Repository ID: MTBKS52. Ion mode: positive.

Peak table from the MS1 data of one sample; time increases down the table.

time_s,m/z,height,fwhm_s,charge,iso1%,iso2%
649,100.011,1.0e1,5,-,-,-
649,125.978,4.1e0,6,-,-,-
649,1046.544,4.1e0,3,-,-,-
649,163.986,3.0e0,3,-,-,-
651,101.010,6.1e0,3,-,-,-
651,114.021,3.0e0,4,-,-,-
651,147.970,2.2e0,5,-,-,-
652,111.522,2.8e1,35,-,-,-
652,113.018,1.6e1,5,-,-,-
652,303.888,7.1e0,4,-,-,-
652,477.269,5.1e0,5,-,-,-
653,139.993,3.2e1,6,-,-,-
653,115.966,2.2e1,12,-,-,-
654,112.521,1.7e1,11,-,-,-
654,182.200,4.1e0,4,-,-,-
654,149.949,3.0e0,4,-,-,-
654,117.964,1.2e1,6,-,-,-
655,108.966,2.0e0,3,-,-,-
656,148.968,3.0e0,5,-,-,-
656,145.953,1.1e1,3,-,-,-
657,110.021,3.1e1,8,-,-,-
657,165.987,8.1e0,4,-,-,-
657,263.249,4.1e0,5,-,-,-
657,153.015,3.0e0,2,-,-,-
658,128.956,3.0e1,7,-,-,-
658,154.990,1.8e1,13,-,-,-
658,182.961,1.2e1,3,-,-,-
658,505.252,1.9e1,3,-,-,-
659,128.952,3.5e1,7,-,-,-
659,159.967,8.6e0,6,-,-,-
659,108.962,5.1e0,5,-,-,-
659,101.004,5.1e0,2,-,-,-
659,142.991,4.9e0,4,-,-,-
659,196.004,2.0e0,6,-,-,-
659,100.511,2.7e1,22,-,-,-
660,184.988,2.6e1,13,-,-,-
660,153.131,3.0e0,4,-,-,-
660,100.509,2.9e1,17,-,-,-
660,558.186,9.1e0,4,-,-,-
660,183.960,4.1e0,2,-,-,-
661,130.971,2.7e1,7,-,-,-
661,559.198,1.0e1,7,-,-,-
661,112.964,1.7e1,4,-,-,-
661,111.985,1.3e1,6,-,-,-
661,180.989,2.0e0,4,-,-,-
662,469.254,1.3e1,4,-,-,-
662,149.022,3.0e0,5,-,-,-
662,561.166,5.1e0,3,-,-,-
662,144.979,4.6e0,3,-,-,-
662,417.263,3.0e0,4,-,-,-
663,114.019,4.7e0,3,-,-,-
663,595.302,4.1e0,4,-,-,-
663,463.327,2.0e0,4,-,-,-
663,208.948,2.0e0,3,-,-,-
663,131.972,2.0e0,5,-,-,-
663,334.255,1.6e1,4,-,-,-
663,140.999,1.5e1,4,-,-,-
664,128.954,2.9e1,13,-,-,-
664,110.962,2.0e0,5,-,-,-
664,112.521,1.2e1,6,-,-,-
664,171.997,8.3e0,4,-,-,-
665,113.017,1.4e1,6,-,-,-
665,100.960,5.1e0,5,-,-,-
665,143.965,2.6e1,15,-,-,-
666,139.990,3.0e1,15,-,-,-
666,580.295,2.2e1,2,-,-,-
666,126.954,4.1e0,6,-,-,-
666,114.015,3.0e0,2,-,-,-
666,103.967,3.0e0,5,-,-,-
666,178.988,2.0e0,4,-,-,-
667,479.303,3.6e1,7,-,-,-
667,117.963,1.1e1,4,-,-,-
667,114.971,6.3e0,7,-,-,-
668,633.204,2.8e1,11,-,-,-
668,130.968,2.4e1,10,-,-,-
668,100.014,1.2e1,5,-,-,-
668,112.959,1.0e1,4,-,-,-
668,149.034,4.1e0,5,-,-,-
668,160.995,2.0e0,4,-,-,-
668,278.229,1.2e1,5,-,-,-
668,523.334,7.8e0,4,-,-,-
669,115.964,2.4e1,10,-,-,-
669,110.518,7.1e0,5,-,-,-
669,632.200,1.7e1,5,-,-,-
669,601.261,1.0e1,4,-,-,-
669,415.273,2.0e0,5,-,-,-
670,366.377,1.1e1,5,-,-,-
670,110.973,4.8e0,4,-,-,-
671,479.308,3.1e1,4,-,-,-
671,505.268,1.6e1,4,-,-,-
671,101.966,3.0e0,5,-,-,-
671,165.988,8.1e0,2,-,-,-
671,101.508,6.6e0,4,-,-,-
671,313.907,5.1e0,4,-,-,-
672,452.260,1.4e1,4,-,-,-
672,602.253,7.1e0,6,-,-,-
672,114.013,5.1e0,4,-,-,-
672,254.927,3.0e0,5,-,-,-
672,158.010,1.3e1,3,-,-,-
672,569.262,5.1e0,5,-,-,-
672,182.196,4.1e0,4,-,-,-
673,354.287,1.7e1,7,-,-,-
673,147.967,5.2e0,4,-,-,-
673,337.150,3.0e0,5,-,-,-
673,143.962,2.9e1,7,-,-,-
673,580.298,2.0e1,5,-,-,-
673,111.726,3.0e0,2,-,-,-
674,174.953,3.0e0,4,-,-,-
674,295.893,3.0e0,5,-,-,-
675,139.991,3.9e1,18,-,-,-
675,452.244,1.3e1,5,-,-,-
675,527.245,1.2e1,7,-,-,-
675,619.248,9.1e0,4,-,-,-
675,601.264,6.2e0,3,-,-,-
675,143.042,4.1e0,4,-,-,-
675,111.522,2.3e1,2,-,-,-
675,505.260,1.9e1,10,-,-,-
675,261.225,1.8e1,6,-,-,-
675,637.221,7.3e0,2,-,-,-
675,102.013,4.6e0,6,-,-,-
675,127.966,3.0e0,7,-,-,-
675,100.070,2.0e0,4,-,-,-
676,112.968,1.5e1,6,-,-,-
676,100.010,1.1e1,4,-,-,-
676,259.201,4.1e0,5,-,-,-
676,155.991,4.1e0,4,-,-,-
676,167.984,3.0e0,3,-,-,-
676,223.997,8.1e0,8,-,-,-
676,178.987,5.1e0,3,-,-,-
676,631.215,3.0e0,4,-,-,-
677,100.511,3.7e1,10,-,-,-
677,140.996,2.2e1,4,-,-,-
677,143.964,1.8e1,4,-,-,-
677,153.990,9.1e0,4,-,-,-
677,102.029,7.1e0,4,-,-,-
677,142.956,5.1e0,5,-,-,-
677,138.978,5.1e0,5,-,-,-
677,282.915,7.1e0,4,-,-,-
678,261.232,1.9e1,7,-,-,-
678,182.187,5.1e0,2,-,-,-
678,453.245,5.1e0,9,-,-,-
678,102.125,4.1e0,7,-,-,-
678,128.954,2.8e1,10,-,-,-
678,102.010,5.1e0,2,-,-,-
679,100.013,1.1e1,5,-,-,-
679,489.184,4.1e0,4,-,-,-
679,171.151,3.0e0,4,-,-,-
680,488.254,8.1e0,3,-,-,-
680,115.966,1.9e1,4,-,-,-
680,125.965,7.8e0,4,-,-,-
680,160.971,4.1e0,3,-,-,-
681,487.260,3.1e1,6,-,-,-
682,633.217,1.6e1,6,-,-,-
682,366.378,1.3e1,5,-,-,-
682,288.637,7.1e0,4,-,-,-
682,143.967,2.2e1,4,-,-,-
682,130.970,2.2e1,6,-,-,-
682,114.970,8.1e0,7,-,-,-
682,101.071,6.9e0,6,-,-,-
682,309.219,4.1e0,3,-,-,-
683,113.016,1.9e1,6,-,-,-
683,497.312,2.5e1,7,-,-,-
683,287.626,1.2e1,7,-,-,-
683,112.958,8.1e0,6,-,-,-
684,100.509,3.1e1,5,-,-,-
684,128.950,2.3e1,5,-,-,-
684,137.966,6.2e0,4,-,-,-
685,159.964,9.4e0,5,-,-,-
685,101.012,8.1e0,3,-,-,-
685,581.280,1.4e1,5,-,-,-
685,559.195,5.1e0,4,-,-,-
686,568.234,1.2e1,4,-,-,-
686,412.220,1.0e1,4,-,-,-
686,101.075,1.0e1,4,-,-,-
686,100.018,9.1e0,5,-,-,-
686,635.209,2.7e1,6,-,-,-
686,487.247,1.9e1,4,-,-,-
686,637.181,1.5e1,3,-,-,-
686,109.520,5.1e0,4,-,-,-
686,471.278,4.1e0,5,-,-,-
687,355.265,6.1e0,3,-,-,-
687,633.206,3.2e1,5,-,-,-
687,632.211,2.2e1,5,-,-,-
687,637.205,1.2e1,6,-,-,-
687,100.961,4.1e0,5,-,-,-
688,130.968,2.3e1,9,-,-,-
688,143.959,2.1e1,4,-,-,-
688,171.998,5.1e0,5,-,-,-
689,112.518,1.7e1,12,-,-,-
689,138.981,8.1e0,4,-,-,-
689,117.964,1.3e1,5,-,-,-
689,169.985,1.0e1,10,-,-,-
689,569.231,1.0e1,6,-,-,-
689,114.022,6.1e0,4,-,-,-
690,487.260,2.2e1,4,-,-,-
690,110.977,5.1e0,3,-,-,-
691,635.210,1.5e1,4,-,-,-
691,100.015,9.9e0,4,-,-,-
691,269.174,7.1e0,5,-,-,-
691,287.629,5.1e0,4,-,-,-
691,559.159,5.1e0,4,-,-,-
691,241.887,1.8e1,4,-,-,-
691,515.326,6.1e0,3,-,-,-
691,498.326,5.0e0,4,-,-,-
692,140.997,1.4e1,5,-,-,-
692,563.167,6.1e0,4,-,-,-
692,167.986,3.0e0,5,-,-,-
692,576.267,3.0e0,7,-,-,-
693,182.989,1.2e1,5,-,-,-
693,182.956,8.8e0,3,-,-,-
693,112.960,8.1e0,5,-,-,-
693,110.521,7.8e0,4,-,-,-
693,542.739,2.0e0,4,-,-,-
693,283.089,2.0e0,4,-,-,-
693,113.017,1.6e1,12,-,-,-
693,412.211,6.1e0,5,-,-,-
693,111.583,3.0e0,6,-,-,-
694,101.015,6.1e0,7,-,-,-
694,568.245,1.1e1,4,-,-,-
694,102.510,4.1e0,3,-,-,-
694,185.999,3.0e0,4,-,-,-
695,285.061,2.0e0,4,-,-,-
695,337.278,3.3e1,7,-,-,-
695,137.968,1.3e1,4,-,-,-
696,334.254,6.1e0,3,-,-,-
696,171.991,7.1e0,4,-,-,-
697,186.966,3.6e1,8,-,-,-
697,111.523,3.3e1,15,-,-,-
697,275.202,6.1e0,4,-,-,-
697,775.452,2.0e0,4,-,-,-
698,115.967,2.6e1,16,-,-,-
698,487.248,2.0e1,6,-,-,-
698,241.176,2.0e0,5,-,-,-
698,128.957,2.6e1,4,-,-,-
698,479.298,2.3e1,2,-,-,-
698,505.251,4.5e0,4,-,-,-
698,243.217,4.1e0,3,-,-,-
699,579.295,3.1e1,7,-,-,-
699,335.263,3.9e1,6,-,-,-
699,537.305,1.9e1,4,-,-,-
699,529.250,4.1e0,4,-,-,-
700,507.282,9.1e0,9,-,-,-
700,114.021,6.6e0,5,-,-,-
700,470.214,3.0e0,3,-,-,-
701,241.888,1.4e1,3,-,-,-
701,100.013,1.0e1,7,-,-,-
701,101.512,8.1e0,5,-,-,-
701,124.968,5.1e0,5,-,-,-
701,722.179,2.0e0,6,-,-,-
702,102.129,6.1e0,11,-,-,-
702,619.268,5.1e0,5,-,-,-
702,171.994,6.3e0,4,-,-,-
702,176.978,4.1e0,6,-,-,-
702,127.966,3.0e0,4,-,-,-
702,119.959,2.0e0,3,-,-,-
703,532.342,9.1e0,4,-,-,-
703,156.991,8.8e0,6,-,-,-
703,354.268,1.0e1,4,-,-,-
703,144.987,9.1e0,2,-,-,-
704,143.963,3.2e1,16,-,-,-
704,129.044,3.0e0,4,-,-,-
704,101.504,7.1e0,3,-,-,-
704,561.275,6.0e0,3,-,-,-
704,111.577,3.0e0,4,-,-,-
705,139.990,3.5e1,12,-,-,-
705,154.997,1.3e1,4,-,-,-
705,110.020,3.5e1,42,-,-,-
705,537.299,2.1e1,3,-,-,-
705,110.523,6.1e0,5,-,-,-
706,337.280,3.1e1,5,-,-,-
706,354.276,1.3e1,3,-,-,-
706,100.954,7.1e0,5,-,-,-
706,125.977,6.5e0,4,-,-,-
707,335.267,2.7e1,5,-,-,-
707,128.951,1.6e1,5,-,-,-
707,521.347,8.1e0,5,-,-,-
707,386.313,2.0e0,5,-,-,-
707,101.512,6.1e0,5,-,-,-
707,102.033,5.2e0,8,-,-,-
707,523.281,5.1e0,3,-,-,-
707,109.520,4.1e0,6,-,-,-
708,124.962,6.1e0,2,-,-,-
708,112.972,9.1e0,5,-,-,-
708,366.372,7.1e0,4,-,-,-
708,149.022,5.1e0,4,-,-,-
708,146.978,5.1e0,5,-,-,-
708,111.932,3.0e0,6,-,-,-
708,139.474,2.0e0,4,-,-,-
709,112.519,2.1e1,19,-,-,-
709,158.005,1.4e1,9,-,-,-
709,313.918,9.1e0,6,-,-,-
709,144.979,7.1e0,5,-,-,-
709,114.975,6.1e0,9,-,-,-
710,140.997,2.0e1,6,-,-,-
710,128.033,3.0e0,4,-,-,-
711,143.964,2.8e1,8,-,-,-
711,100.014,1.3e1,12,-,-,-
711,579.285,8.1e0,4,-,-,-
711,176.977,4.1e0,4,-,-,-
711,241.889,2.5e1,4,-,-,-
711,130.971,2.3e1,5,-,-,-
711,498.419,8.1e0,6,-,-,-
711,102.126,7.1e0,4,-,-,-
712,100.958,5.1e0,4,-,-,-
712,114.019,5.1e0,6,-,-,-
712,171.132,2.0e0,4,-,-,-
713,111.980,1.3e1,7,-,-,-
713,529.433,8.1e0,5,-,-,-
713,528.421,2.4e1,7,-,-,-
714,149.948,8.7e0,2,-,-,-
714,108.963,5.1e0,6,-,-,-
714,184.991,3.5e1,4,-,-,-
715,484.394,3.8e1,13,-,-,-
715,291.261,2.1e1,2,-,-,-
715,440.365,3.9e1,3,-,-,-
715,396.340,2.6e1,3,-,-,-
715,489.345,2.0e1,6,-,-,-
715,101.977,3.0e0,3,-,-,-
716,115.967,2.4e1,13,-,-,-
716,322.305,1.6e1,4,-,-,-
716,100.010,1.1e1,3,-,-,-
716,243.888,1.1e1,6,-,-,-
716,397.351,1.0e1,5,-,-,-
716,367.334,7.1e0,6,-,-,-
716,101.100,2.0e0,3,-,-,-
717,128.955,2.5e1,13,-,-,-
717,513.422,3.0e0,7,-,-,-
717,139.991,3.8e1,10,-,-,-
717,110.022,3.3e1,21,-,-,-
717,454.380,3.0e1,7,-,-,-
717,113.016,1.5e1,3,-,-,-
717,102.010,4.1e0,8,-,-,-
718,423.338,2.0e1,11,-,-,-
718,112.521,1.8e1,5,-,-,-
718,101.008,9.1e0,4,-,-,-
718,125.972,8.6e0,4,-,-,-
718,154.987,1.8e1,4,-,-,-
718,169.984,8.8e0,6,-,-,-
718,101.515,6.1e0,2,-,-,-
719,186.965,3.9e1,3,-,-,-
719,111.523,3.1e1,22,-,-,-
719,402.197,2.9e0,5,-,-,-
719,153.129,2.0e0,3,-,-,-
719,498.410,2.4e1,5,-,-,-
719,115.970,2.3e1,4,-,-,-
719,151.105,4.1e0,5,-,-,-
719,102.130,3.0e0,4,-,-,-
720,140.997,2.4e1,5,-,-,-
720,261.229,1.1e1,3,-,-,-
720,101.074,1.0e1,4,-,-,-
720,102.091,5.1e0,5,-,-,-
720,184.987,3.4e1,6,-,-,-
720,441.367,1.2e1,4,-,-,-
720,137.967,8.1e0,6,-,-,-
720,102.510,7.1e0,6,-,-,-
720,199.998,5.1e0,4,-,-,-
720,306.911,4.5e0,5,-,-,-
721,112.961,1.1e1,6,-,-,-
721,183.975,6.1e0,3,-,-,-
721,182.196,5.1e0,6,-,-,-
721,101.068,8.4e0,4,-,-,-
721,529.425,8.1e0,5,-,-,-
722,415.310,2.1e1,10,-,-,-
722,520.341,2.0e0,6,-,-,-
722,186.968,3.2e1,7,-,-,-
722,579.300,1.4e1,6,-,-,-
722,142.989,1.2e1,8,-,-,-
722,158.004,1.1e1,10,-,-,-
723,402.292,1.8e1,4,-,-,-
723,178.986,4.1e0,4,-,-,-
723,410.357,3.7e1,4,-,-,-
723,113.965,3.4e1,4,-,-,-
723,115.966,2.1e1,11,-,-,-
723,144.986,9.1e0,2,-,-,-
723,337.304,9.1e0,2,-,-,-
723,127.969,3.0e0,3,-,-,-
724,379.313,3.4e1,9,-,-,-
724,440.370,3.1e1,3,-,-,-
724,425.370,1.1e1,3,-,-,-
724,438.393,7.7e0,4,-,-,-
724,171.994,5.1e0,4,-,-,-
725,112.519,2.6e1,6,-,-,-
725,140.953,8.3e0,4,-,-,-
725,101.008,7.1e0,4,-,-,-
725,112.957,5.1e0,7,-,-,-
725,141.000,2.0e1,4,-,-,-
725,433.239,1.3e1,5,-,-,-
725,455.377,8.2e0,4,-,-,-
725,110.949,3.0e0,4,-,-,-
725,187.985,3.0e0,6,-,-,-
726,528.429,1.5e1,5,-,-,-
726,208.952,2.0e0,5,-,-,-
726,396.345,2.6e1,6,-,-,-
726,291.263,2.0e1,4,-,-,-
726,425.362,6.1e0,3,-,-,-
726,110.886,3.0e0,5,-,-,-
727,241.891,2.0e1,7,-,-,-
727,110.526,8.1e0,5,-,-,-
727,458.349,5.1e0,6,-,-,-
728,371.280,1.9e1,9,-,-,-
